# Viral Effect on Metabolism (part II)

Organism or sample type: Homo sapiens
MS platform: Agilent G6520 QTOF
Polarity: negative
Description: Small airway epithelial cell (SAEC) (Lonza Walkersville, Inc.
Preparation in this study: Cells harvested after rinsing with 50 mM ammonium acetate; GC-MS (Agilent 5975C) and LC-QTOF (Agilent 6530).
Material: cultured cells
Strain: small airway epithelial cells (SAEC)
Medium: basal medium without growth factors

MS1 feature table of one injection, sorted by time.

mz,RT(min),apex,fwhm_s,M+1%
180.995,4.33,1.1e3,8,-
344.137,4.35,3.3e3,25,-
844.267,4.36,2.6e3,46,-
197.154,4.36,1.6e3,17,-
279.193,4.36,1.4e3,8,-
267.158,4.36,1.3e3,15,-
244.138,4.38,1.9e3,17,-
313.237,4.38,1.6e3,11,-
562.169,4.38,1.5e3,57,51
351.095,4.38,1.3e3,66,-
287.101,4.38,1.2e3,35,-
309.178,4.38,1.2e3,12,-
1037.072,4.38,1.2e3,69,-
516.148,4.40,1.9e3,54,-
383.064,4.41,1.5e3,24,-
271.227,4.45,2.7e3,24,-
427.317,4.45,1.4e3,15,-
214.049,4.48,1.2e3,8,-
214.052,4.50,1.2e3,33,-
757.157,4.51,2.2e3,42,-
365.104,4.51,2.2e3,95,-
219.140,4.51,1.4e3,18,-
313.229,4.51,1.2e3,12,-
1085.278,4.53,3.6e3,34,-
337.240,4.53,2.3e3,12,-
687.236,4.53,1.3e3,20,-
499.146,4.55,2.4e3,54,-
624.199,4.55,2.4e3,25,-
1047.323,4.55,1.7e3,31,-
318.113,4.55,1.2e3,13,-
439.075,4.55,1.2e3,12,-
1150.423,4.56,1.5e3,54,-
212.072,4.56,1.3e3,56,-
388.120,4.56,1.2e3,18,-
691.210,4.58,3.7e3,47,31
1070.308,4.58,1.9e3,31,-
383.065,4.58,1.9e3,19,-
820.272,4.58,1.8e3,29,-
540.185,4.60,1.8e3,21,-
742.185,4.60,1.7e3,43,-
406.111,4.61,2.3e3,67,-
387.115,4.61,1.8e3,27,-
759.151,4.61,1.7e3,50,-
461.041,4.61,1.6e3,41,-
1086.283,4.61,1.4e3,32,65
1033.327,4.61,1.3e3,37,-
684.535,4.61,1.2e3,17,-
1063.297,4.63,2.6e3,27,54
132.013,4.63,1.2e3,37,-
453.091,4.65,1.9e3,18,-
478.153,4.66,2.1e3,51,-
439.082,4.66,2.0e3,16,-
132.999,4.66,1.6e3,62,-
870.282,4.66,1.5e3,16,39
744.176,4.66,1.4e3,55,54
492.158,4.68,2.3e3,39,35
529.165,4.68,1.4e3,22,-
147.045,4.70,3.3e3,29,-
539.140,4.70,2.3e3,77,-
483.132,4.70,2.0e3,21,-
415.041,4.70,1.6e3,63,-
528.166,4.73,1.8e3,22,-
201.037,4.73,1.2e3,58,-
854.255,4.73,1.2e3,11,-
249.030,4.75,3.4e3,16,-
316.116,4.75,3.3e3,35,-
115.066,4.75,2.9e3,62,-
125.010,4.75,1.2e3,47,-
471.172,4.76,2.9e3,12,-
512.142,4.76,1.7e3,15,-
311.168,4.76,1.5e3,40,-
909.295,4.78,2.3e3,13,50
287.100,4.81,1.9e3,40,-
385.073,4.83,3.2e3,17,-
583.152,4.83,2.1e3,14,-
547.203,4.83,1.5e3,18,-
242.079,4.85,1.9e3,35,-
291.103,4.86,1.8e3,33,-
340.141,4.86,1.8e3,18,-
174.059,4.86,1.8e3,32,-
390.151,4.86,1.5e3,13,-
430.159,4.88,2.1e3,16,-
171.009,4.90,2.5e3,30,-
325.181,4.90,1.4e3,11,-
344.982,4.90,1.3e3,11,-
130.083,4.91,2.2e3,37,-
257.050,4.91,1.3e3,12,-
352.082,4.91,1.2e3,18,-
318.097,4.95,2.0e3,19,-
282.084,4.96,3.7e3,52,21
318.092,4.96,1.7e3,18,-
334.143,4.96,1.3e3,69,-
416.268,4.96,1.3e3,21,-
376.142,4.98,2.3e3,32,-
397.142,4.98,1.4e3,8,-
1167.700,5.00,2.1e3,24,55
480.970,5.00,1.5e3,193,-
241.039,5.01,3.6e3,27,-
261.052,5.01,3.1e3,20,-
130.060,5.01,3.1e3,44,-
360.115,5.01,2.9e3,41,-
263.043,5.01,2.8e3,24,-
374.127,5.01,1.8e3,40,-
142.066,5.01,1.6e3,27,-
234.046,5.01,1.4e3,20,-
159.097,5.01,1.4e3,20,-
301.070,5.01,1.2e3,21,-
244.986,5.01,1.2e3,21,-
286.102,5.03,3.6e3,159,-
429.165,5.03,3.6e3,26,-
171.102,5.03,3.0e3,41,-
351.093,5.03,2.0e3,118,-
205.083,5.03,1.7e3,23,-
291.097,5.03,1.6e3,7,-
597.303,5.05,2.7e3,41,43
205.054,5.05,2.3e3,30,-
226.069,5.05,1.5e3,10,-
388.135,5.05,1.2e3,7,-
215.035,5.06,2.3e3,58,-
318.144,5.06,1.5e3,8,-
397.138,5.06,1.4e3,19,-
165.023,5.06,1.4e3,46,-
188.037,5.08,1.5e3,40,-
149.045,5.08,1.5e3,18,-
275.105,5.10,2.4e3,141,-
621.305,5.10,2.3e3,32,-
233.002,5.10,1.8e3,26,-
372.114,5.10,1.3e3,8,-
234.048,5.11,1.5e3,81,-
388.133,5.11,1.4e3,34,-
327.015,5.11,1.3e3,20,-
594.962,5.13,1.9e3,242,-
372.111,5.13,1.6e3,35,-
430.163,5.15,1.2e3,7,-
405.099,5.16,1.6e3,24,-
448.259,5.16,1.3e3,23,-
347.010,5.16,1.3e3,73,-
330.981,5.18,2.6e3,85,-
187.133,5.18,2.4e3,57,-
307.011,5.18,1.5e3,21,-
226.073,5.18,1.3e3,32,-
194.985,5.18,1.3e3,11,-
870.620,5.20,2.6e3,19,52
868.603,5.20,1.9e3,18,-
174.061,5.20,1.6e3,5,-
845.607,5.20,1.5e3,22,45
365.109,5.21,1.8e3,19,-
448.263,5.21,1.4e3,19,-
318.147,5.21,1.2e3,20,-
269.246,5.23,1.6e3,59,-
864.571,5.23,1.4e3,20,65
844.601,5.25,3.7e3,21,-
261.057,5.25,2.7e3,99,-
380.975,5.25,2.2e3,246,-
866.588,5.25,1.7e3,15,-
271.026,5.25,1.4e3,43,-
194.938,5.25,1.3e3,25,-
325.021,5.26,3.0e3,22,-
862.554,5.26,1.2e3,19,-
444.972,5.28,1.8e3,190,-
744.952,5.28,1.7e3,222,-
195.043,5.28,1.2e3,11,-
134.973,5.28,1.2e3,31,-
394.976,5.30,1.9e3,47,-
291.101,5.30,1.5e3,31,-
834.525,5.31,2.9e3,22,56
494.968,5.31,1.8e3,198,-
196.997,5.33,1.2e3,10,-
205.057,5.35,2.0e3,14,-
263.043,5.35,2.0e3,11,-
341.029,5.35,1.6e3,63,-
289.074,5.35,1.4e3,55,-
894.944,5.35,1.3e3,219,-
194.987,5.35,1.3e3,76,-
287.101,5.36,1.5e3,29,-
316.063,5.36,1.2e3,52,-
694.956,5.38,1.8e3,226,-
327.015,5.38,1.6e3,44,-
194.938,5.40,1.5e3,17,-
339.033,5.41,3.2e3,105,-
248.050,5.41,2.1e3,17,-
363.090,5.41,1.8e3,26,-
311.165,5.41,1.5e3,7,-
280.985,5.43,2.8e3,58,-
832.512,5.43,1.2e3,25,59
343.104,5.43,1.1e3,4,-
430.975,5.45,2.0e3,183,-
644.958,5.45,1.8e3,210,-
257.045,5.45,1.5e3,9,-
266.154,5.45,1.2e3,13,-
174.957,5.45,1.1e3,40,-
844.946,5.46,1.8e3,228,-
269.044,5.46,1.4e3,61,-
261.127,5.48,1.4e3,33,-
366.057,5.48,1.3e3,19,-
265.031,5.48,1.2e3,8,-
280.983,5.50,3.3e3,261,-
248.047,5.50,1.8e3,18,-
344.984,5.50,1.5e3,44,-
132.997,5.50,1.4e3,19,-
407.278,5.50,1.2e3,15,-
774.555,5.51,2.3e3,19,56
183.010,5.51,1.4e3,45,-
266.150,5.53,1.8e3,46,-
188.939,5.53,1.2e3,28,-
530.965,5.55,1.2e3,153,-
192.070,5.56,1.5e3,146,-
133.000,5.60,1.2e3,7,-
826.502,5.61,2.2e3,30,49
772.543,5.63,1.6e3,20,-
809.512,5.65,2.6e3,29,-
544.965,5.65,1.9e3,205,-
276.050,5.65,1.3e3,32,-
174.059,5.68,2.1e3,95,-
327.020,5.68,1.2e3,7,-
115.074,5.70,3.0e3,119,-
230.989,5.71,3.7e3,136,-
824.488,5.71,1.7e3,27,63
137.026,5.71,1.4e3,53,-
775.538,5.73,1.4e3,10,-
342.111,5.73,1.3e3,8,-
772.532,5.75,1.4e3,13,54
747.535,5.76,2.0e3,31,40
794.949,5.78,2.0e3,244,-
365.262,5.78,1.5e3,113,-
307.014,5.80,1.4e3,7,-
248.050,5.81,1.8e3,30,-
244.986,5.81,1.2e3,62,-
225.079,5.85,3.8e3,177,-
798.472,5.86,2.1e3,30,-
394.973,5.88,1.7e3,11,-
132.996,5.88,1.5e3,21,-
783.496,5.90,2.8e3,30,-
780.478,5.90,2.2e3,27,68
756.477,5.90,1.9e3,29,-
744.517,5.90,1.7e3,31,-
774.525,5.91,1.4e3,30,-
718.500,5.93,3.1e3,28,51
366.053,5.93,1.8e3,42,-
269.247,5.93,1.4e3,27,-
301.071,5.95,1.2e3,81,-
269.049,5.95,1.2e3,10,-
176.983,5.96,1.9e3,66,-
352.037,5.98,1.5e3,32,-
372.108,6.00,1.6e3,42,-
802.549,6.00,1.5e3,31,-
263.044,6.01,2.2e3,42,-
243.181,6.01,1.3e3,16,-
581.365,6.05,1.4e3,146,-
318.147,6.05,1.2e3,17,-
265.033,6.06,1.5e3,11,-
289.069,6.08,2.4e3,38,-
257.047,6.08,1.9e3,66,-
327.015,6.10,1.3e3,19,-
754.461,6.10,1.3e3,29,-
305.037,6.10,1.2e3,30,-
255.027,6.11,2.3e3,91,-
164.038,6.11,1.6e3,10,-
265.030,6.13,1.6e3,21,-
730.465,6.15,1.5e3,29,46
194.939,6.16,1.7e3,49,-
755.459,6.16,1.5e3,52,-
352.037,6.16,1.5e3,31,-
291.100,6.20,1.6e3,12,-
194.986,6.21,1.5e3,37,-
174.957,6.21,1.3e3,24,-
276.048,6.23,1.5e3,30,-
269.046,6.23,1.4e3,32,-
525.142,6.25,1.7e3,42,-
271.020,6.25,1.5e3,4,-
607.381,6.26,1.5e3,135,-
248.048,6.28,2.3e3,10,-
215.036,6.28,1.9e3,62,-
433.292,6.28,1.9e3,129,-
344.984,6.28,1.4e3,18,-
504.166,6.30,2.3e3,54,-
804.537,6.30,1.3e3,39,-
136.937,6.31,2.2e3,120,-
414.251,6.31,1.5e3,116,-
334.143,6.31,1.4e3,74,-
232.923,6.31,1.3e3,71,-
325.023,6.33,3.2e3,86,-
138.941,6.33,1.7e3,109,-
341.025,6.33,1.4e3,34,-
188.939,6.33,1.2e3,53,-
392.140,6.33,1.2e3,11,-
289.064,6.35,2.2e3,21,-
291.101,6.35,1.5e3,12,-
202.052,6.36,3.6e3,46,-
116.963,6.36,2.7e3,120,-
276.055,6.36,1.3e3,7,-
180.991,6.38,3.1e3,187,-
345.089,6.38,2.6e3,119,-
176.983,6.38,2.1e3,40,-
365.108,6.38,1.7e3,68,-
372.110,6.38,1.5e3,38,-
263.098,6.38,1.3e3,10,-
354.853,6.38,1.2e3,60,-
432.262,6.40,1.2e3,139,-
257.047,6.41,2.0e3,41,-
311.168,6.41,1.5e3,60,-
165.023,6.41,1.4e3,81,-
134.973,6.41,1.2e3,72,-
347.012,6.41,1.2e3,44,-
158.084,6.41,1.2e3,26,-
258.921,6.41,1.2e3,101,-
307.014,6.43,1.6e3,29,-
132.936,6.43,1.4e3,110,-
262.073,6.45,1.8e3,61,-
305.033,6.45,1.5e3,23,-
98.952,6.45,1.4e3,51,-
173.957,6.46,1.5e3,120,-
392.136,6.46,1.5e3,28,-
365.260,6.46,1.4e3,20,-
204.913,6.46,1.3e3,62,-
525.147,6.46,1.2e3,16,-
416.266,6.48,1.4e3,105,-
447.272,6.50,1.3e3,120,-
253.020,6.51,3.5e3,130,-
233.001,6.51,2.2e3,45,-
158.082,6.51,1.4e3,56,-
243.179,6.51,1.2e3,36,-
164.036,6.53,2.6e3,36,-
248.049,6.53,2.5e3,18,-
265.028,6.53,1.7e3,43,-
291.097,6.53,1.3e3,6,-
122.968,6.56,1.9e3,93,-
311.167,6.56,1.4e3,16,-
263.044,6.58,2.3e3,24,-
117.060,6.58,2.2e3,44,-
181.069,6.58,2.2e3,59,-
210.918,6.60,1.2e3,8,-
174.955,6.60,1.1e3,20,-
271.024,6.61,1.6e3,4,-
285.263,6.61,1.2e3,13,-
388.132,6.63,1.5e3,66,34
316.069,6.65,1.5e3,26,-
135.971,6.65,1.3e3,68,-
448.261,6.65,1.2e3,31,-
344.986,6.66,1.7e3,34,-
291.101,6.66,1.6e3,11,-
276.050,6.66,1.6e3,26,-
347.088,6.66,1.2e3,12,-
407.276,6.68,1.1e3,15,-
330.121,6.70,2.1e3,10,-
265.032,6.70,1.2e3,13,-
318.148,6.71,1.2e3,44,-
237.091,6.71,1.2e3,12,-
435.119,6.73,2.1e3,66,-
319.030,6.75,1.6e3,9,-
195.045,6.76,1.1e3,17,-
391.093,6.78,1.3e3,23,-
223.016,6.80,1.6e3,15,-
413.134,6.80,1.5e3,10,-
230.986,6.81,3.6e3,116,-
348.119,6.81,1.8e3,11,-
359.067,6.85,2.6e3,19,-
348.118,6.90,1.9e3,27,-
124.996,6.93,2.4e3,22,-
513.110,6.95,1.4e3,32,-
124.994,6.96,3.1e3,40,-
194.056,6.96,1.8e3,164,-
391.095,6.98,1.2e3,42,-
330.099,7.00,3.5e3,27,-
291.126,7.00,2.5e3,23,-
487.179,7.00,1.8e3,26,-
119.136,7.00,1.3e3,12,-
331.088,7.01,2.8e3,26,-
426.154,7.01,1.5e3,43,-
218.993,7.01,1.4e3,39,-
220.064,7.01,1.2e3,11,-
482.171,7.03,3.5e3,14,-
146.174,7.03,1.4e3,66,-
449.126,7.05,1.7e3,72,-
257.049,7.05,1.2e3,22,-
394.229,7.06,1.4e3,33,37
439.186,7.08,1.3e3,56,-
344.982,7.10,1.4e3,23,-
358.134,7.13,3.5e3,69,-
455.181,7.13,1.6e3,65,-
555.096,7.15,1.6e3,69,-
389.033,7.15,1.3e3,45,-
665.188,7.16,4.0e3,48,-
117.058,7.16,2.0e3,25,-
319.026,7.20,2.2e3,57,-
387.044,7.20,2.0e3,52,-
666.190,7.21,1.3e3,48,-
205.049,7.23,2.0e3,61,-
119.135,7.23,1.3e3,12,-
384.143,7.25,2.7e3,67,-
263.035,7.26,2.4e3,20,-
331.085,7.30,2.2e3,23,-
267.072,7.33,1.8e3,9,-
344.981,7.33,1.5e3,40,-
220.062,7.33,1.4e3,8,-
269.247,7.33,1.4e3,74,-
780.028,7.33,1.3e3,266,-
229.043,7.36,1.3e3,15,-
487.180,7.43,1.3e3,26,-
230.038,7.45,1.2e3,9,-
